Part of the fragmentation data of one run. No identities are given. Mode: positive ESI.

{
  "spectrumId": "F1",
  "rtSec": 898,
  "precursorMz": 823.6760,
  "mz_values": [200.954,267.103,435.295,444.194,519.387,520.387,769.675,770.681,771.671,772.673,773.684,789.677,823.680],
  "intensity_values": [2,1,1,2,2,1,2,1,3,2,1,1,100]
}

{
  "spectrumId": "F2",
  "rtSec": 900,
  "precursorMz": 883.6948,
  "mz_values": [179.001,193.060,200.953,226.953,237.078,267.106,436.290,546.862,771.674,772.668,773.677,783.684,881.703,883.701],
  "intensity_values": [2,2,2,2,3,1,2,2,2,2,1,3,45,100]
}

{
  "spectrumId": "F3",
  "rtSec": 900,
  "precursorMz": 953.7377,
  "mz_values": [179.002,193.054,200.954,226.951,237.079,267.036,297.295,298.301,311.312,315.307,381.391,446.338,529.428,530.429,601.489,950.816,951.867,953.744],
  "intensity_values": [2,2,3,2,1,1,5,3,3,1,2,2,3,1,2,1,1,100]
}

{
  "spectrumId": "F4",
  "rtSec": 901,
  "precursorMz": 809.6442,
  "mz_values": [163.061,193.018,193.053,195.052,200.957,207.070,208.074,237.080,238.080,239.078,240.078,311.097,312.101,313.101,445.335,446.335,447.332,697.617,698.613,699.618,769.679,770.672],
  "intensity_values": [3,3,5,2,3,6,3,100,42,27,6,6,4,3,4,4,2,3,3,3,3,2]
}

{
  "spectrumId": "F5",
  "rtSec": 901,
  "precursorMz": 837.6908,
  "mz_values": [158.966,179.004,200.954,531.400,783.689,784.691,785.691,786.692,787.689,837.696],
  "intensity_values": [1,2,2,1,25,28,17,6,1,100]
}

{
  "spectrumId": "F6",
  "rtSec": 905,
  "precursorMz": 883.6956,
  "mz_values": [193.056,226.952,237.080,267.107,435.296,436.293,519.385,529.430,530.430,771.672,772.676,773.668,783.687,881.705,883.701],
  "intensity_values": [2,2,3,2,2,2,2,2,2,2,5,2,2,52,100]
}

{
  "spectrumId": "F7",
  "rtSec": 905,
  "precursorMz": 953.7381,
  "mz_values": [179.001,193.015,193.055,200.953,226.953,237.079,263.093,277.147,297.297,311.313,315.306,329.321,445.337,446.337,449.293,529.426,530.430,531.437,601.483,697.615,949.819,950.827,951.743,953.744],
  "intensity_values": [3,1,2,1,2,1,1,2,3,2,1,1,2,2,1,3,2,2,1,1,2,2,1,100]
}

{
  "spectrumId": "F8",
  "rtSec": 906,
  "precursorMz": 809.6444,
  "mz_values": [179.003,193.055,194.055,200.953,208.070,209.067,226.953,237.080,238.080,239.078,240.079,311.097,445.332,446.338,447.337,697.618,698.621,769.671,770.669,771.669],
  "intensity_values": [7,9,5,11,7,6,5,100,37,26,7,15,14,16,9,9,5,7,7,7]
}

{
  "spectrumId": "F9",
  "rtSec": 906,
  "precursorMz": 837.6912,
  "mz_values": [179.005,200.952,531.406,783.687,784.691,785.691,786.690,787.696,837.697],
  "intensity_values": [1,2,1,22,20,18,6,1,100]
}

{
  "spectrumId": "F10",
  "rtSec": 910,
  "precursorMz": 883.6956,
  "mz_values": [158.965,200.953,226.953,519.388,537.398,771.680,772.673,783.685,881.705,883.701],
  "intensity_values": [2,2,1,2,1,4,2,3,59,100]
}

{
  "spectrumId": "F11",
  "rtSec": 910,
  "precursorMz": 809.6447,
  "mz_values": [193.053,200.953,237.080,238.080,239.081,445.332,446.336,447.335,462.336,697.620,698.615,769.676,770.673,771.686],
  "intensity_values": [31,27,100,26,26,39,27,31,34,28,36,23,29,26]
}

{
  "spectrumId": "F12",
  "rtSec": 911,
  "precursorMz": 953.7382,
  "mz_values": [158.966,179.001,193.018,193.055,226.953,263.093,277.146,297.297,298.298,311.311,371.313,445.333,529.429,530.429,531.430,603.481,698.615,950.731,953.744],
  "intensity_values": [1,2,1,2,2,1,3,4,1,3,1,2,3,2,1,1,1,1,100]
}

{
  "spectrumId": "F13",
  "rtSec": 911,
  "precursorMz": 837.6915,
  "mz_values": [180.008,200.953,226.951,783.689,784.690,785.690,786.692,787.695,837.697],
  "intensity_values": [1,2,2,13,19,15,6,2,100]
}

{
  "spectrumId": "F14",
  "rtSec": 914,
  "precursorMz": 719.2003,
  "mz_values": [174.954,200.952,207.069,216.942,221.086,223.084,237.080,238.080,239.078,240.080,242.941,281.053,310.928,311.098,378.914,719.203],
  "intensity_values": [4,5,8,4,3,3,100,38,23,7,3,3,5,7,3,77]
}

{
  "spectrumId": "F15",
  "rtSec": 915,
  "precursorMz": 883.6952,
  "mz_values": [158.967,200.955,226.952,237.078,239.077,771.668,772.675,783.684,881.705,883.701],
  "intensity_values": [2,1,3,3,2,1,2,3,48,100]
}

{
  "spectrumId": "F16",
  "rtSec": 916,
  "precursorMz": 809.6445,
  "mz_values": [193.055,194.057,226.951,237.080,445.333,446.336,697.615,698.621,699.618,769.676,770.668,771.664],
  "intensity_values": [28,26,40,100,37,39,26,23,27,30,32,32]
}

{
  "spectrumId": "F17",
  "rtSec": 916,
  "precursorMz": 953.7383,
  "mz_values": [194.054,194.998,200.951,226.950,227.216,237.080,241.234,297.297,298.297,311.312,315.309,316.310,431.283,445.335,446.332,478.877,529.430,530.428,531.427,601.490,697.611,949.824,951.816,951.870,953.744],
  "intensity_values": [2,2,2,2,1,3,1,8,2,3,1,2,1,1,2,2,3,1,2,2,2,1,1,2,100]
}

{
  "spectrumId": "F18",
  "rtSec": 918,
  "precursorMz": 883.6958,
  "mz_values": [193.052,200.955,226.953,237.080,478.879,519.392,521.392,546.867,771.671,772.666,773.670,783.687,881.705,883.703],
  "intensity_values": [2,3,2,3,2,2,1,2,2,1,2,2,45,100]
}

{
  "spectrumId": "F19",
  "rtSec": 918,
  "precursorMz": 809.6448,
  "mz_values": [193.054,237.080,445.333,446.333,697.613,698.617,699.615,770.682],
  "intensity_values": [51,100,57,42,57,41,46,34]
}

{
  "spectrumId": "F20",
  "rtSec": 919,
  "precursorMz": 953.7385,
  "mz_values": [179.005,193.055,200.952,226.952,237.081,297.297,298.300,311.314,329.325,381.389,431.280,445.332,446.334,529.431,530.435,531.426,601.488,697.615,951.874,953.744],
  "intensity_values": [3,1,3,1,2,3,2,2,2,1,1,1,1,2,2,2,1,1,1,100]
}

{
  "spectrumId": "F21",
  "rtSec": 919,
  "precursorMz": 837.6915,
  "mz_values": [179.002,200.953,226.952,783.690,784.691,785.692,786.689,787.692,797.710,837.697],
  "intensity_values": [1,2,1,17,21,16,8,3,1,100]
}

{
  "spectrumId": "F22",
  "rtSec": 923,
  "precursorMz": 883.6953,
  "mz_values": [237.079,519.390,520.388,529.433,698.612,771.674,772.673,783.688,791.674,881.705,883.701],
  "intensity_values": [3,2,2,1,1,2,3,3,1,47,100]
}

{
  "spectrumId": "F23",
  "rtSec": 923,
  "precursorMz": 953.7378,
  "mz_values": [158.966,179.002,193.055,194.052,194.996,200.952,209.048,237.081,253.022,267.034,277.146,278.148,297.297,298.303,311.312,312.313,431.282,445.335,446.336,529.429,530.428,614.855,698.623,699.618,951.833,951.879,953.744],
  "intensity_values": [1,1,2,1,1,3,2,2,1,3,1,1,4,2,5,1,1,1,1,3,2,1,1,1,1,2,100]
}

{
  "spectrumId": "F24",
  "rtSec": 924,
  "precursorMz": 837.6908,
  "mz_values": [200.954,783.687,784.691,785.691,786.690,787.686,837.696],
  "intensity_values": [1,23,24,14,9,1,100]
}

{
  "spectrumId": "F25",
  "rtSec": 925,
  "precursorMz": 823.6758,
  "mz_values": [174.955,183.014,267.107,420.904,519.389,520.391,537.394,769.671,770.678,771.675,772.674,789.680,823.681],
  "intensity_values": [1,1,1,1,2,2,2,4,2,2,2,1,100]
}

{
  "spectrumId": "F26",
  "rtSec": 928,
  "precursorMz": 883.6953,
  "mz_values": [226.953,237.080,267.107,519.387,529.430,770.671,771.669,772.675,774.676,783.688,881.705,881.867,883.701],
  "intensity_values": [2,3,2,2,2,1,2,3,2,3,51,1,100]
}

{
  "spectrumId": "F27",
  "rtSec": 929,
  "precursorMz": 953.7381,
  "mz_values": [179.003,180.000,193.017,193.055,200.954,226.953,263.093,267.037,277.149,297.296,298.298,311.313,312.313,315.308,329.327,381.390,431.283,445.332,478.876,529.427,530.430,603.482,614.853,953.744],
  "intensity_values": [4,1,2,3,2,2,2,1,2,4,2,4,1,2,1,2,2,2,1,2,3,2,2,100]
}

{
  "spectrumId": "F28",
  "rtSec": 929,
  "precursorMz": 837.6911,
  "mz_values": [179.004,226.954,783.687,784.690,785.692,786.691,787.686,837.696],
  "intensity_values": [1,1,22,22,15,8,2,100]
}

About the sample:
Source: Streptomyces
Instrument: Bruker maXis ESI Quadrupole TOF
Sample: material: agar culture extract; extract: methanol, solid phase extraction; medium: YPM agar
Repository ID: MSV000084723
